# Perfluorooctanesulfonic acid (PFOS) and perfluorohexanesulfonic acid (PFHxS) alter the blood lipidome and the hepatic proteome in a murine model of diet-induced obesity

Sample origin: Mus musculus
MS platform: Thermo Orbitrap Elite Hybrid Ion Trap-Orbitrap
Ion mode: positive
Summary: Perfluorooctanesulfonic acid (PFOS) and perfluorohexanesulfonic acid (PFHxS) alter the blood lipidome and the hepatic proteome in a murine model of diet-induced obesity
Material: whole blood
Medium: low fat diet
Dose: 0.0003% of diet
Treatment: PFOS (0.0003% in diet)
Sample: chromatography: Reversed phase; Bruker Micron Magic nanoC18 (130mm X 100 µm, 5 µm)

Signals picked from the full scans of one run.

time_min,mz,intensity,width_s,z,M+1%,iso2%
34.65,369.188,3.5e3,99,-,-,-
34.65,577.354,3.2e3,18,-,-,-
34.65,475.287,2.6e3,15,-,-,-
34.65,678.919,2.5e3,142,-,-,-
34.65,415.087,2.2e3,75,-,-,-
34.65,524.274,1.8e3,28,-,-,-
34.65,546.007,1.8e3,72,-,-,-
34.65,477.000,1.8e3,23,-,-,-
34.69,504.118,2.0e4,8,1,25,-
34.69,361.273,2.5e3,42,-,-,-
34.69,381.224,2.4e3,11,-,-,-
34.69,538.149,2.4e3,66,-,-,-
34.69,809.994,2.2e3,22,-,-,-
34.69,731.459,1.9e3,26,-,-,-
34.71,405.221,4.2e3,70,-,-,-
34.71,373.256,2.0e3,35,-,-,-
34.78,722.945,3.2e3,193,-,-,-
34.81,449.167,1.3e4,49,-,-,-
34.81,979.526,3.4e3,64,-,-,-
34.81,577.101,2.1e3,29,-,-,-
34.84,443.150,5.6e3,29,-,-,-
34.84,563.106,2.9e3,152,-,-,-
34.89,350.145,5.4e3,46,-,-,-
34.89,403.245,2.2e3,111,-,-,-
34.91,561.360,1.1e4,14,-,-,-
34.91,439.230,4.5e3,25,-,-,-
34.91,556.405,3.9e3,13,-,-,-
34.91,935.500,3.2e3,58,-,-,-
34.91,542.298,1.9e3,14,-,-,-
34.96,393.210,7.6e3,145,-,-,-
34.96,594.867,6.0e3,41,2,55,-
34.96,625.393,5.8e3,29,2,51,-
34.96,891.474,2.8e3,34,-,-,-
34.96,550.843,2.8e3,25,-,-,-
34.96,561.834,2.7e3,22,2,105,-
34.96,914.521,2.2e3,34,-,-,-
34.96,630.190,2.0e3,17,-,-,-
35.00,437.236,7.5e3,215,-,-,-
35.00,647.406,5.5e3,34,2,79,-
35.00,419.228,4.7e3,269,-,-,-
35.00,572.854,4.5e3,37,2,66,-
35.00,583.845,3.8e3,46,-,-,-
35.00,581.367,3.2e3,38,-,-,-
35.00,507.279,2.5e3,40,-,-,-
35.03,489.303,2.6e4,17,1,20,-
35.03,605.858,5.0e3,46,2,101,-
35.03,597.345,3.5e3,43,-,-,-
35.03,825.467,3.1e3,53,-,-,-
35.03,1067.579,2.6e3,46,-,-,-
35.05,638.893,7.9e3,33,2,63,-
35.05,627.871,7.9e3,36,2,70,-
35.05,616.880,7.5e3,41,2,64,-
35.05,564.342,7.2e3,46,2,52,-
35.05,586.354,7.1e3,31,2,65,-
35.05,641.371,6.3e3,29,2,49,-
35.05,608.336,5.3e3,29,2,64,-
35.05,586.323,4.4e3,29,2,57,-
35.05,603.380,3.8e3,37,-,-,-
35.05,542.329,3.6e3,29,-,-,-
35.05,958.548,2.8e3,51,-,-,-
35.05,575.332,2.7e3,17,-,-,-
35.12,415.051,2.7e4,27,1,18,-
35.12,652.394,1.5e4,29,2,50,-
35.12,674.406,1.3e4,29,2,61,-
35.12,693.910,1.2e4,26,2,58,-
35.12,608.367,1.2e4,37,2,50,-
35.12,630.380,1.1e4,33,2,83,-
35.12,671.897,1.0e4,36,2,74,-
35.12,649.884,9.5e3,31,2,68,-
35.12,660.906,9.4e3,37,2,82,-
35.12,652.362,8.8e3,25,2,57,-
35.12,715.924,8.6e3,26,2,69,-
35.12,682.919,8.6e3,31,2,66,-
35.12,674.375,8.4e3,29,2,61,-
35.12,704.932,7.4e3,29,2,93,-
35.12,663.384,7.3e3,25,2,42,-
35.12,630.349,7.3e3,36,2,65,-
35.12,691.433,7.0e3,26,2,65,-
35.12,669.420,6.9e3,29,2,66,-
35.12,707.410,5.9e3,18,-,-,-
35.12,696.388,5.9e3,31,2,68,-
35.12,481.262,5.9e3,130,-,-,-
35.12,713.445,5.5e3,22,-,-,-
35.12,619.358,5.4e3,27,-,-,-
35.12,726.946,5.2e3,25,2,73,-
35.12,718.401,4.8e3,22,2,79,-
35.12,685.396,4.7e3,36,-,-,-
35.12,740.445,4.7e3,29,2,79,-
35.12,1023.552,3.5e3,51,-,-,-
35.12,1002.574,3.3e3,51,-,-,-
35.12,1046.600,2.9e3,50,-,-,-
35.12,508.642,2.8e3,25,-,-,-
35.12,1177.676,2.2e3,19,-,-,-
35.12,785.503,2.2e3,46,-,-,-
35.20,696.419,9.0e3,33,2,74,-
35.20,718.432,7.3e3,25,2,67,-
35.20,655.380,5.8e3,42,-,-,-
35.20,677.394,5.3e3,31,2,71,-
35.20,735.459,3.9e3,26,2,102,-
35.20,748.958,3.9e3,37,2,143,-
35.20,666.371,3.5e3,34,-,-,-
35.20,1133.649,3.4e3,63,-,-,-
35.20,740.414,3.3e3,22,-,-,-
35.20,677.363,3.2e3,18,-,-,-
35.20,611.354,3.1e3,25,-,-,-
35.26,615.370,2.5e4,97,1,31,-
35.26,654.440,1.5e4,92,1,37,-
35.26,571.344,9.4e3,106,1,36,-
35.26,575.104,6.6e3,95,1,43,-
35.26,829.437,6.3e3,122,-,-,-
35.26,593.388,5.5e3,92,-,-,-
35.26,633.367,5.2e3,22,-,-,-
35.26,604.352,4.7e3,75,-,-,-
35.26,693.407,4.4e3,65,-,-,-
35.26,610.414,4.2e3,101,-,-,-
35.26,463.253,3.6e3,208,-,-,-
35.26,788.482,3.2e3,109,-,-,-
35.26,563.339,2.8e3,28,-,-,-
35.33,698.466,3.4e4,84,1,35,7
35.33,830.544,3.3e4,64,1,44,12
35.33,631.352,3.1e4,118,-,-,-
35.33,653.333,2.9e4,80,1,28,-
35.33,675.378,2.8e4,121,1,30,-
35.33,835.499,2.8e4,60,1,46,11
35.33,473.272,2.7e4,59,2,41,-
35.33,697.360,2.6e4,127,-,-,-
35.33,587.326,2.5e4,72,1,24,-
35.33,451.259,2.4e4,60,2,39,-
35.33,429.246,2.4e4,59,2,28,-
35.33,533.097,2.4e4,16,1,30,-
35.33,725.466,2.3e4,63,1,40,-
35.33,609.307,2.0e4,87,1,28,-
35.33,874.570,1.8e4,122,-,-,-
35.33,495.284,1.8e4,104,2,43,-
35.33,681.440,1.7e4,73,1,39,-
35.33,879.526,1.4e4,60,1,45,-
35.33,470.794,1.4e4,54,2,37,-
35.33,399.271,1.3e4,159,-,-,-
35.33,517.297,1.3e4,104,2,49,-
35.33,637.414,1.2e4,78,1,32,-
35.33,628.193,1.0e4,101,-,-,-
35.33,648.378,1.0e4,76,1,30,-
35.33,407.233,1.0e4,82,2,39,-
35.33,443.298,9.8e3,115,-,-,-
35.33,565.282,9.8e3,101,1,28,-
35.33,551.108,9.8e3,13,-,-,-
35.33,543.300,9.7e3,129,-,-,-
35.33,537.149,8.4e3,117,-,-,-
35.33,459.803,8.2e3,54,-,-,-
35.33,539.310,7.7e3,108,-,-,-
35.33,536.833,6.9e3,112,-,-,-
35.33,493.310,6.8e3,59,-,-,-
35.33,515.321,6.3e3,62,-,-,-
35.33,923.552,5.8e3,118,-,-,-
35.33,557.173,5.4e3,131,-,-,-
35.33,462.281,5.3e3,111,-,-,-
35.33,440.268,5.2e3,114,-,-,-
35.33,737.434,4.6e3,78,2,133,-
35.33,484.294,4.6e3,62,-,-,-
35.33,558.845,4.5e3,54,-,-,-
35.33,919.600,4.3e3,118,-,-,-
35.33,499.274,4.1e3,137,-,-,-
35.33,490.830,4.1e3,56,-,-,-
35.33,409.220,3.6e3,28,-,-,-
35.33,521.256,3.1e3,128,-,-,-
35.40,425.157,3.1e4,13,-,-,-
35.40,621.416,1.0e4,15,-,-,-
35.40,385.220,4.2e3,114,-,-,-
35.47,495.315,3.3e3,55,-,-,-
35.52,384.098,1.0e4,10,-,-,-
35.52,448.781,9.2e3,54,-,-,-
35.52,426.768,5.1e3,64,-,-,-
35.52,446.303,5.1e3,67,2,48,-
35.52,418.255,4.4e3,96,-,-,-
35.52,451.290,4.0e3,62,-,-,-
35.52,962.622,3.5e3,98,-,-,-
35.52,473.303,3.3e3,71,-,-,-
35.52,462.783,2.5e3,16,-,-,-
35.52,768.444,2.3e3,22,-,-,-
35.58,359.101,1.1e4,9,-,-,-
35.58,437.790,6.2e3,67,-,-,-
35.58,482.318,3.2e3,51,-,-,-
35.58,547.855,3.2e3,64,-,-,-
35.58,506.306,3.0e3,79,-,-,-
35.58,556.681,2.9e3,34,-,-,-
35.58,421.233,2.3e3,16,-,-,-
35.63,918.597,8.6e3,121,-,-,-
35.63,468.316,7.5e3,62,2,42,-
35.63,525.841,4.7e3,114,2,41,-
35.63,534.355,4.6e3,60,2,56,-
35.63,561.323,4.3e3,104,-,-,-
35.63,460.305,3.4e3,63,-,-,-
35.63,487.288,3.4e3,13,-,-,-
35.63,564.124,2.5e3,29,-,-,-
35.63,578.381,2.3e3,22,-,-,-
35.67,741.385,1.8e4,122,1,34,-
35.67,736.430,1.2e4,121,-,-,-
35.67,514.819,1.1e4,54,-,-,-
35.67,780.456,8.3e3,116,1,41,-
35.67,632.355,8.3e3,118,-,-,-
